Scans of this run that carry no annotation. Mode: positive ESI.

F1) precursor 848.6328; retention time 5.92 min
117.088 (76)  184.075 (27)  185.165 (35)  354.307 (27)  367.256 (27)  387.960 (25)  495.085 (29)  507.948 (32)  561.868 (40)  611.029 (27)  701.210 (36)  759.006 (30)  768.073 (35)  828.051 (30)  832.482 (26)  832.597 (48)  842.988 (30)  848.642 (100)

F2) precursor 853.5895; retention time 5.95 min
101.102 (3)  155.014 (4)  229.005 (3)  231.971 (4)  233.164 (5)  264.265 (3)  382.659 (4)  386.019 (4)  455.294 (5)  467.910 (4)  497.246 (4)  609.997 (4)  633.814 (3)  735.547 (5)  753.266 (3)  799.607 (3)  830.014 (3)  853.583 (100)

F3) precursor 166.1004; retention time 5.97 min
81.042 (7)  84.960 (38)  102.972 (15)  107.051 (7)  124.088 (72)  125.091 (22)  125.987 (13)  143.997 (23)  149.084 (6)  150.070 (10)  162.008 (14)  166.097 (100)

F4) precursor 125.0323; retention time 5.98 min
83.062 (33)  84.961 (100)  91.027 (34)

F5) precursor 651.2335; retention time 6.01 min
87.044 (11)  135.002 (10)  205.050 (10)  234.085 (7)  282.057 (9)  317.034 (9)  337.102 (100)  338.098 (26)  391.951 (10)  407.046 (9)  425.141 (7)  439.202 (11)  442.709 (9)  506.725 (10)  632.098 (11)  638.032 (9)  649.443 (9)  649.529 (12)

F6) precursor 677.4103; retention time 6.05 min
105.033 (6)  128.954 (6)  145.028 (7)  169.098 (10)  189.119 (6)  362.040 (7)  365.136 (22)  474.190 (6)  537.551 (6)  539.543 (11)  558.758 (7)  573.357 (14)  631.412 (8)  632.406 (10)  657.051 (6)  658.508 (13)  674.462 (12)  677.411 (100)

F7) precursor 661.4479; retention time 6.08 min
89.065 (8)  205.048 (8)  210.905 (7)  251.099 (6)  285.175 (10)  337.097 (7)  368.171 (8)  372.907 (7)  419.028 (8)  440.913 (6)  442.919 (7)  445.210 (7)  522.497 (9)  547.043 (8)  556.957 (6)  618.088 (7)  619.407 (13)  661.450 (100)

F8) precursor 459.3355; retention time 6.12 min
81.034 (7)  115.085 (8)  153.127 (11)  168.096 (10)  190.927 (8)  233.072 (8)  279.237 (8)  297.073 (6)  313.180 (11)  317.001 (6)  334.040 (13)  344.128 (13)  353.265 (6)  391.282 (6)  422.359 (8)  439.512 (12)  457.332 (8)  459.329 (100)

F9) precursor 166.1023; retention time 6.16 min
96.056 (7)  102.970 (6)  108.063 (9)  124.087 (100)  125.067 (7)  125.090 (19)  141.030 (12)  143.999 (15)  149.078 (6)  150.070 (6)  162.008 (16)

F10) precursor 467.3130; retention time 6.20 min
101.075 (9)  117.092 (20)  141.165 (7)  166.067 (7)  168.042 (11)  215.129 (7)  277.813 (7)  293.108 (7)  323.147 (11)  357.743 (7)  371.074 (6)  380.174 (7)  386.894 (8)  423.335 (10)  443.523 (8)  464.310 (6)  464.806 (10)  467.309 (100)

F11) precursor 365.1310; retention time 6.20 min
90.979 (100)  142.010 (91)  168.148 (76)  196.012 (67)  216.980 (70)  246.996 (48)  302.149 (85)  308.936 (61)  319.912 (61)  325.223 (85)  336.876 (88)  343.106 (64)  358.060 (67)  363.125 (58)  363.267 (61)

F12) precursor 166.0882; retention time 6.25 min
84.960 (4)  108.065 (8)  123.093 (4)  124.059 (6)  124.087 (100)  124.134 (5)  125.075 (5)  125.985 (4)  131.060 (5)  138.065 (5)  139.100 (5)

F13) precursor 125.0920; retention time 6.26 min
83.060 (100)  84.957 (48)  118.023 (52)

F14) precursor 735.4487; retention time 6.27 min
179.066 (10)  184.074 (13)  195.974 (8)  205.051 (8)  223.088 (8)  237.138 (8)  337.093 (9)  456.853 (8)  599.904 (8)  608.256 (14)  612.978 (15)  675.877 (10)  690.307 (10)  690.724 (12)  731.517 (10)  732.486 (14)  732.562 (11)  735.447 (100)

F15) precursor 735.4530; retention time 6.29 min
109.100 (7)  151.075 (7)  184.075 (18)  198.088 (15)  332.869 (8)  369.046 (7)  516.322 (9)  585.859 (7)  617.681 (7)  631.419 (11)  632.169 (7)  641.283 (7)  658.515 (7)  674.000 (8)  689.482 (8)  732.085 (7)  733.512 (8)  735.456 (100)

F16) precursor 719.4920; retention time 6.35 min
139.050 (9)  150.090 (8)  158.962 (11)  181.068 (10)  184.079 (8)  184.982 (10)  287.167 (8)  321.732 (9)  352.094 (10)  377.268 (10)  434.179 (8)  580.299 (11)  592.456 (12)  669.827 (9)  670.875 (8)  712.360 (9)  716.544 (14)  719.491 (100)

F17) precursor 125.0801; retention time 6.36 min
84.044 (25)  84.959 (35)  102.975 (15)  115.963 (10)  125.083 (100)

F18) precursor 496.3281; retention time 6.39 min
81.031 (59)  89.061 (68)  99.085 (83)  117.094 (100)  118.970 (66)  166.089 (59)  173.021 (71)  175.130 (78)  184.071 (59)  196.040 (61)  251.174 (81)  269.155 (63)  306.903 (71)  339.303 (85)  349.976 (68)  353.309 (85)  382.959 (63)  385.939 (68)

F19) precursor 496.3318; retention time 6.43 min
87.046 (10)  117.087 (13)  157.128 (8)  173.024 (9)  186.127 (26)  228.065 (8)  233.179 (14)  237.045 (8)  252.196 (9)  289.979 (8)  313.194 (10)  313.272 (31)  326.275 (10)  393.213 (8)  436.982 (12)  486.300 (8)  493.318 (11)  496.331 (100)

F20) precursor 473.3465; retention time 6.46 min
123.121 (4)  135.106 (4)  140.068 (4)  179.119 (7)  233.177 (3)  278.045 (3)  290.138 (5)  313.018 (3)  337.120 (11)  342.283 (4)  366.138 (4)  373.715 (4)  391.188 (4)  429.208 (3)  442.248 (4)  470.373 (4)  471.003 (4)  473.345 (100)

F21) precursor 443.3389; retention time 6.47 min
84.085 (6)  117.089 (7)  146.097 (5)  153.167 (6)  187.112 (5)  219.004 (5)  244.166 (5)  264.271 (5)  281.971 (5)  300.099 (5)  303.212 (5)  319.886 (6)  354.237 (5)  375.370 (6)  399.125 (6)  425.256 (6)  427.350 (7)  443.333 (100)

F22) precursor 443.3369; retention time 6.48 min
87.046 (5)  102.057 (5)  115.072 (3)  123.116 (3)  140.066 (3)  147.119 (4)  155.013 (3)  187.096 (3)  189.014 (5)  258.177 (3)  272.947 (6)  276.945 (3)  283.016 (3)  284.142 (4)  322.133 (6)  373.217 (3)  397.261 (3)  443.335 (100)

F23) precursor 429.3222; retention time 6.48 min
80.949 (6)  90.981 (7)  111.116 (7)  118.067 (9)  135.081 (6)  210.160 (7)  227.059 (7)  228.123 (6)  238.081 (7)  271.025 (6)  289.923 (6)  306.997 (5)  329.182 (8)  329.938 (6)  364.374 (11)  378.700 (6)  409.304 (6)  429.324 (100)

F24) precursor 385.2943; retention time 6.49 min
120.940 (6)  138.023 (4)  165.060 (4)  208.985 (4)  215.186 (4)  222.231 (4)  235.127 (4)  237.969 (7)  252.149 (5)  314.900 (5)  321.271 (4)  329.297 (5)  341.201 (7)  342.884 (5)  382.886 (4)  383.263 (5)  383.325 (5)  385.295 (100)

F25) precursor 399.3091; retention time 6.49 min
85.028 (7)  87.979 (6)  97.098 (6)  130.087 (8)  175.148 (8)  272.973 (7)  274.149 (12)  275.041 (5)  299.149 (6)  307.064 (9)  316.986 (12)  325.149 (6)  339.105 (7)  342.276 (8)  367.996 (6)  377.964 (6)  397.329 (8)  399.312 (100)

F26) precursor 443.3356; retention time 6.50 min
101.073 (3)  128.957 (4)  143.967 (4)  149.063 (4)  196.983 (4)  201.104 (4)  222.949 (5)  256.150 (3)  285.066 (2)  302.111 (3)  366.040 (3)  372.137 (2)  374.225 (3)  377.940 (3)  381.346 (3)  441.225 (3)  443.339 (100)

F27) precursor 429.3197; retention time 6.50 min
80.948 (7)  82.947 (11)  97.110 (12)  225.118 (7)  240.023 (7)  252.085 (6)  322.198 (10)  324.886 (5)  327.197 (6)  335.978 (6)  372.459 (13)  373.319 (10)  375.292 (7)  376.096 (5)  385.794 (6)  403.041 (7)  427.381 (5)  429.324 (100)

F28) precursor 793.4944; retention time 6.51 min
87.047 (7)  194.969 (7)  256.021 (8)  263.101 (9)  319.171 (8)  334.250 (8)  374.189 (7)  475.512 (12)  516.846 (8)  536.608 (8)  677.913 (9)  688.303 (11)  747.497 (14)  748.506 (7)  789.569 (7)  790.222 (7)  790.591 (9)  793.490 (100)

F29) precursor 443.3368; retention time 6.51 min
125.987 (7)  140.074 (5)  156.986 (4)  167.032 (4)  169.046 (5)  178.897 (7)  180.009 (3)  226.953 (4)  233.937 (5)  244.907 (7)  294.145 (4)  331.952 (4)  343.693 (5)  360.045 (4)  403.734 (3)  404.929 (3)  425.370 (3)  443.336 (100)

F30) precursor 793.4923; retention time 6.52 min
97.023 (5)  136.918 (7)  154.877 (5)  176.037 (5)  184.077 (7)  226.159 (5)  289.099 (6)  326.303 (6)  376.195 (5)  455.300 (5)  538.523 (5)  655.524 (5)  701.488 (5)  739.998 (9)  747.470 (9)  755.025 (5)  790.564 (8)  793.492 (100)

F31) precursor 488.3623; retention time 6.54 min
117.090 (13)  135.092 (12)  158.962 (15)  228.991 (14)  291.108 (14)  292.957 (19)  307.137 (12)  307.208 (14)  346.030 (16)  379.050 (15)  380.255 (27)  412.023 (16)  426.148 (14)  473.282 (20)  477.068 (18)  485.278 (12)  485.963 (14)  488.366 (100)

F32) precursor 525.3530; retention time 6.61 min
98.021 (7)  101.061 (7)  117.093 (25)  133.090 (8)  173.045 (7)  175.132 (9)  183.210 (9)  215.143 (12)  244.172 (6)  302.212 (6)  341.306 (40)  342.315 (11)  352.285 (10)  419.252 (6)  497.988 (6)  509.414 (17)  510.409 (8)  525.351 (100)

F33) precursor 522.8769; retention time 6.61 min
99.083 (29)  117.091 (43)  132.996 (29)  170.005 (25)  201.074 (29)  210.093 (26)  233.176 (57)  238.035 (23)  302.208 (23)  317.878 (22)  341.303 (100)  353.304 (33)  355.145 (29)  393.078 (28)  463.945 (25)  509.388 (23)  520.336 (25)  521.329 (27)

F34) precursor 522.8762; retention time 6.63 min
181.087 (32)  185.990 (30)  200.181 (53)  207.136 (38)  243.975 (31)  269.122 (31)  283.176 (40)  291.233 (43)  300.061 (30)  313.191 (32)  331.211 (36)  337.103 (41)  339.293 (32)  341.306 (100)  369.349 (32)  477.217 (32)  520.257 (59)  521.347 (33)

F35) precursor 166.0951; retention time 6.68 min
81.046 (7)  84.962 (20)  113.032 (4)  124.068 (5)  124.088 (100)  125.086 (5)  148.089 (6)  150.070 (6)  151.010 (8)  166.099 (98)

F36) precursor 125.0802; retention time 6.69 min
84.054 (85)  102.970 (100)  108.041 (70)  120.985 (58)

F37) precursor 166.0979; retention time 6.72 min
80.936 (4)  107.062 (6)  124.087 (87)  148.083 (6)  166.100 (100)

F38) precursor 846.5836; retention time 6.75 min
87.046 (37)  187.052 (12)  209.243 (11)  218.972 (11)  305.058 (9)  317.136 (10)  319.210 (10)  398.898 (10)  440.953 (14)  568.176 (10)  596.811 (9)  604.203 (11)  683.633 (12)  757.133 (11)  776.926 (10)  817.446 (11)  845.052 (10)  846.580 (100)

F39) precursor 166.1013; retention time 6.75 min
82.030 (6)  84.958 (7)  120.980 (6)  124.088 (100)  125.066 (4)  125.088 (13)  166.099 (97)

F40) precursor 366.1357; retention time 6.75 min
115.081 (71)  141.053 (41)  162.012 (43)  173.131 (39)  202.183 (39)  217.998 (55)  227.965 (100)  233.178 (47)  322.860 (31)  348.169 (61)

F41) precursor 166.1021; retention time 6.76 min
81.044 (6)  120.987 (5)  124.087 (76)  125.070 (11)  125.093 (6)  126.037 (5)  147.100 (6)  162.013 (4)  166.100 (100)

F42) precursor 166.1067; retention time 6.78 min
84.961 (12)  102.975 (6)  123.095 (8)  124.089 (100)  125.075 (21)  126.070 (10)  132.056 (7)  142.146 (7)  148.090 (15)  149.075 (7)  150.080 (6)  151.010 (13)

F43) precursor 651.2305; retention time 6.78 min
130.041 (7)  151.074 (10)  210.163 (11)  299.264 (11)  335.191 (9)  337.106 (100)  338.119 (23)  356.831 (13)  386.891 (8)  399.932 (9)  447.379 (7)  451.438 (7)  491.347 (9)  507.476 (7)  508.509 (13)  509.502 (8)  512.220 (7)  628.277 (9)

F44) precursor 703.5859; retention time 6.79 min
86.096 (6)  140.098 (9)  184.046 (9)  184.074 (100)  216.911 (6)  245.174 (7)  257.108 (7)  273.158 (7)  337.101 (9)  338.105 (6)  389.158 (7)  391.988 (6)  566.552 (9)  581.412 (7)  644.012 (16)  651.089 (6)  682.606 (6)  703.577 (22)

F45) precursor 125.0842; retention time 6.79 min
84.964 (100)  102.972 (51)

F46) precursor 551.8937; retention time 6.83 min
99.079 (33)  115.084 (28)  117.090 (100)  126.103 (21)  172.098 (33)  186.121 (24)  215.130 (26)  244.165 (83)  251.182 (20)  291.706 (23)  304.879 (20)  305.922 (21)  321.182 (22)  361.244 (21)  415.018 (21)  431.278 (21)  541.400 (21)  549.315 (39)

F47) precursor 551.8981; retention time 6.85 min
99.041 (21)  117.091 (100)  135.103 (26)  186.124 (48)  231.049 (25)  244.154 (37)  279.914 (20)  288.912 (21)  291.213 (21)  307.200 (28)  309.202 (22)  313.191 (21)  314.269 (21)  331.231 (35)  371.230 (20)  378.313 (25)  492.479 (24)  549.341 (21)

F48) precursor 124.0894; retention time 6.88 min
83.061 (3)  107.061 (1)  115.962 (1)  124.087 (100)

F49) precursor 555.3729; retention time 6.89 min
81.016 (54)  117.085 (52)  118.097 (52)  158.965 (50)  175.140 (100)  176.139 (62)  184.227 (85)  199.150 (50)  215.152 (85)  225.000 (63)  227.963 (48)  231.962 (75)  244.167 (71)  320.801 (58)  334.954 (50)  337.110 (54)  338.103 (50)  545.360 (48)

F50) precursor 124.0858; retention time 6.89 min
83.060 (4)  84.052 (3)  107.049 (1)  124.087 (100)

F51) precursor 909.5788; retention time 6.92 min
87.044 (21)  146.983 (7)  179.013 (8)  193.017 (11)  199.029 (7)  215.182 (7)  315.282 (10)  351.173 (7)  391.872 (6)  494.284 (6)  648.800 (7)  707.201 (8)  762.448 (8)  864.565 (9)  864.619 (9)  905.616 (15)  906.636 (20)  909.574 (100)

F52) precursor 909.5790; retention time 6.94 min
87.041 (5)  88.047 (10)  98.982 (6)  317.066 (7)  339.051 (6)  370.162 (5)  531.289 (8)  576.255 (6)  594.856 (5)  649.334 (6)  809.659 (6)  863.528 (7)  863.563 (12)  865.594 (5)  905.634 (9)  906.492 (7)  906.638 (11)  909.573 (100)

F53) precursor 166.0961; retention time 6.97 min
81.044 (7)  84.959 (14)  119.966 (7)  123.092 (5)  124.087 (100)  125.068 (7)  125.085 (6)  143.998 (9)  148.087 (9)

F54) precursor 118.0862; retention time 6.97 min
113.966 (4)  118.086 (100)

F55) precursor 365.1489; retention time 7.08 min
129.020 (96)  146.040 (100)  248.998 (64)  339.101 (76)

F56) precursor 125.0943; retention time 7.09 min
82.065 (68)  83.062 (77)  108.060 (100)

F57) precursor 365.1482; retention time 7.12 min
90.977 (71)  117.086 (44)  151.094 (81)  158.966 (35)  167.034 (54)  170.025 (38)  180.091 (100)  287.177 (92)  293.205 (42)  295.154 (42)  303.189 (38)  322.188 (58)  347.318 (40)  363.104 (42)

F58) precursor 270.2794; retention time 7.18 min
128.959 (5)  132.964 (6)  142.946 (11)  149.069 (16)  162.073 (7)  193.122 (7)  208.077 (5)  213.038 (6)  226.152 (6)  231.088 (6)  231.124 (13)  236.211 (5)  243.000 (5)  246.987 (10)  254.248 (9)  270.282 (100)

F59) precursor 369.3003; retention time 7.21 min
80.949 (6)  85.075 (4)  91.056 (5)  128.954 (9)  136.120 (7)  182.084 (5)  184.071 (4)  193.192 (7)  195.971 (5)  228.057 (5)  231.958 (5)  241.958 (5)  309.301 (5)  310.313 (8)  311.143 (4)  321.921 (5)  323.979 (7)  369.300 (100)

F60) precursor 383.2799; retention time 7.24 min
102.082 (5)  113.135 (5)  126.070 (5)  157.101 (5)  167.034 (5)  223.100 (5)  257.971 (8)  281.179 (5)  283.223 (5)  295.154 (4)  325.164 (5)  345.239 (4)  349.117 (5)  381.134 (6)  381.324 (8)  381.424 (5)  383.275 (100)

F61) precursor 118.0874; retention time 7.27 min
117.986 (4)  118.032 (6)  118.087 (100)  118.127 (11)

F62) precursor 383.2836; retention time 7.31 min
82.944 (46)  86.062 (64)  173.124 (54)  184.075 (41)  216.854 (64)  237.044 (54)  267.194 (100)  269.036 (59)  278.060 (62)  291.166 (54)  295.157 (77)  314.987 (59)  343.940 (49)  364.278 (49)  381.131 (92)  381.202 (74)

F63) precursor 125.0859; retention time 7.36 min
82.067 (3)  83.062 (4)  84.963 (6)  98.064 (3)  107.063 (5)  108.067 (7)  113.942 (5)  125.083 (100)

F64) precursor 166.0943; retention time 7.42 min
84.961 (3)  102.968 (3)  107.063 (3)  124.067 (6)  124.088 (100)  125.075 (9)  125.987 (4)  148.088 (2)  149.063 (2)

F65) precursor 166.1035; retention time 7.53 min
80.942 (5)  84.046 (5)  121.103 (5)  124.088 (100)  125.093 (8)  126.071 (7)  139.096 (3)  148.086 (3)  150.062 (5)  151.016 (6)  151.072 (5)

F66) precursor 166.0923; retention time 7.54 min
81.043 (6)  84.043 (6)  85.054 (6)  120.082 (4)  124.088 (100)  125.070 (16)  125.090 (11)  148.067 (5)  149.078 (4)  150.068 (5)

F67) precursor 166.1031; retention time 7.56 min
123.094 (6)  124.088 (100)  125.072 (10)  125.089 (6)  126.091 (3)  135.105 (3)  148.094 (3)  151.014 (6)  166.099 (96)

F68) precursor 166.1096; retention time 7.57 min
107.049 (3)  124.062 (5)  124.090 (100)  125.082 (8)  139.007 (4)  150.065 (5)  160.998 (4)

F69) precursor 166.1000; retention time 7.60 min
80.051 (5)  82.028 (5)  84.963 (5)  107.058 (3)  108.058 (3)  124.062 (3)  124.089 (100)  125.063 (6)  125.089 (5)  126.073 (5)  148.085 (4)  149.093 (4)  150.067 (6)  166.098 (89)

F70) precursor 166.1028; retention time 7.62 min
122.062 (5)  123.074 (6)  124.090 (100)  124.974 (5)  125.075 (13)  125.908 (4)  125.984 (4)  126.081 (7)  126.942 (4)  139.119 (8)  148.088 (17)  150.063 (9)  150.110 (6)  150.999 (5)  151.014 (7)  166.100 (92)

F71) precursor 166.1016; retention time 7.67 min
85.042 (4)  98.065 (4)  108.047 (3)  109.000 (3)  124.061 (3)  124.089 (56)  125.070 (5)  125.086 (4)  137.107 (4)  148.074 (6)  148.092 (4)  149.068 (4)  149.083 (5)  164.038 (4)  166.101 (100)

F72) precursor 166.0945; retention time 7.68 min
85.041 (5)  124.018 (4)  124.088 (100)  125.077 (4)  148.087 (5)  149.074 (4)

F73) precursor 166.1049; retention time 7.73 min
83.047 (5)  83.062 (6)  84.048 (6)  85.044 (6)  107.063 (6)  124.088 (100)  125.093 (8)  126.095 (5)  148.043 (6)  148.092 (6)  149.095 (9)  150.997 (5)  151.016 (7)

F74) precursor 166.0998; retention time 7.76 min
80.950 (3)  81.042 (4)  83.061 (4)  107.060 (2)  117.128 (3)  124.088 (85)  125.073 (3)  148.056 (3)  148.091 (3)  149.091 (3)  166.100 (100)

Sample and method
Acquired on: impact
Study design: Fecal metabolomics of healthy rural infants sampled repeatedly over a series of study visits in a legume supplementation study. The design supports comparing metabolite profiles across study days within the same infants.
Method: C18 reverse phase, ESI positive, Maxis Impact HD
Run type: blank
Dataset: Malawi Legume Study
